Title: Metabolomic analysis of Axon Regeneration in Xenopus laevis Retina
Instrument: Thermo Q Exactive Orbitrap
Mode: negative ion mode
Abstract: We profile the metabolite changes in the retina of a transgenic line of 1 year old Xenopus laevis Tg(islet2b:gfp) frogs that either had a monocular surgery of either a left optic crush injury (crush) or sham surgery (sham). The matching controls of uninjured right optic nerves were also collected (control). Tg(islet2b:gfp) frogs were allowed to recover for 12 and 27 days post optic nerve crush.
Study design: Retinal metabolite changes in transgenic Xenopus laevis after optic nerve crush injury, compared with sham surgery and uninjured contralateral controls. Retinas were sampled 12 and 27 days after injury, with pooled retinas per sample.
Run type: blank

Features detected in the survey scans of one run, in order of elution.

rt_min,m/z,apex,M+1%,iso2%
13.37,242.9433,7.3e2,-,-
13.37,230.8996,6.9e2,-,-
13.37,140.9851,6.9e2,-,-
13.37,164.8990,6.4e2,-,-
13.37,250.8839,6.3e2,-,-
13.37,152.9245,6.1e2,-,-
13.37,128.0035,5.1e2,-,-
13.37,165.8430,5.0e2,-,-
13.39,198.8078,8.9e3,-,-
13.39,200.8049,4.3e3,-,-
13.39,161.8489,1.4e3,-,-
13.39,87.7102,1.2e3,-,-
13.39,115.0025,6.6e2,-,-
13.39,220.8563,5.0e2,-,-
13.42,215.1377,5.6e2,-,-
13.45,193.8149,1.9e4,-,-
13.45,196.8107,7.5e3,-,-
13.45,159.8442,3.2e3,-,-
13.45,164.8386,1.7e3,-,-
13.45,146.9073,6.9e2,-,-
13.45,245.9841,6.5e2,-,-
13.45,70.9447,4.9e2,-,-
13.47,255.8220,1.6e4,-,-
13.47,441.6813,1.1e4,-,-
13.47,439.6842,1.1e4,-,-
13.47,92.9267,9.2e3,-,-
13.47,91.0021,8.0e3,-,-
13.47,107.9926,7.6e3,-,-
13.47,443.6782,6.4e3,-,-
13.47,259.8162,6.0e3,-,-
13.47,94.9238,5.5e3,-,-
13.47,437.6873,3.8e3,-,-
13.47,211.8304,1.2e3,-,-
13.47,177.8647,9.1e2,-,-
13.47,206.8396,8.9e2,-,-
13.47,139.8959,6.9e2,-,-
13.61,134.8934,4.3e3,-,-
13.64,193.8149,1.2e4,-,-
13.71,102.9556,1.9e4,-,-
13.71,128.9584,1.1e4,-,-
13.71,107.9926,9.2e3,-,-
13.71,94.9892,7.2e3,-,-
13.71,94.9238,7.2e3,-,-
13.71,93.0066,6.9e3,-,-
13.71,164.8385,5.5e3,-,-
13.71,311.1687,3.9e3,-,-
13.71,135.9698,3.8e3,-,-
13.71,96.9863,3.0e3,-,-
13.71,114.9886,2.1e3,-,-
13.71,87.7099,7.6e2,-,-
13.71,118.9683,6.1e2,-,-
13.74,160.8425,2.0e4,-,-
13.74,187.8603,1.7e4,-,-
13.74,189.8574,1.1e4,-,-
13.74,170.8700,1.1e4,-,-
13.74,190.9278,8.0e3,-,-
13.74,138.8591,7.9e3,-,-
13.74,172.8670,6.9e3,-,-
13.74,204.9435,6.7e3,-,-
13.74,180.8989,5.9e3,-,-
13.74,184.8857,5.5e3,-,-
13.74,157.8702,4.8e3,-,-
13.74,194.9146,4.7e3,-,-
13.74,174.9553,4.3e3,-,-
13.74,203.9466,3.5e3,-,-
13.74,179.8410,3.3e3,-,-
13.74,126.8798,2.9e3,-,-
13.74,160.8377,2.8e3,-,-
13.74,225.7954,2.5e3,-,-
13.74,218.9593,2.2e3,-,-
13.74,146.9376,1.9e3,-,-
13.74,96.9588,1.9e3,-,-
13.74,193.9178,1.8e3,-,-
13.74,182.8959,1.8e3,-,-
13.74,191.8544,1.7e3,-,-
13.74,307.9606,1.7e3,-,-
13.74,136.9087,1.5e3,-,-
13.74,195.8040,1.4e3,-,-
13.74,142.9742,1.4e3,-,-
13.74,247.8900,1.3e3,-,-
13.74,128.8769,1.3e3,-,-
13.74,181.8367,1.2e3,-,-
13.74,248.8869,1.0e3,-,-
13.74,258.9159,1.0e3,-,-
13.74,276.9916,1.0e3,-,-
13.74,326.1876,9.9e2,-,-
13.74,239.7601,9.3e2,-,-
13.74,120.0372,8.6e2,-,-
13.79,134.8935,8.3e3,-,-
13.79,87.7122,7.5e2,-,-
13.82,82.9706,2.1e4,-,-
13.82,91.0009,3.9e3,-,-
13.82,176.8165,2.0e3,-,-
13.82,181.8991,1.5e3,-,-
13.82,789.4097,1.4e3,-,-
13.82,87.7121,1.1e3,-,-
13.82,196.9117,1.1e3,-,-
13.82,220.8548,9.4e2,-,-
13.82,227.7935,7.6e2,-,-
13.82,159.9934,7.4e2,-,-
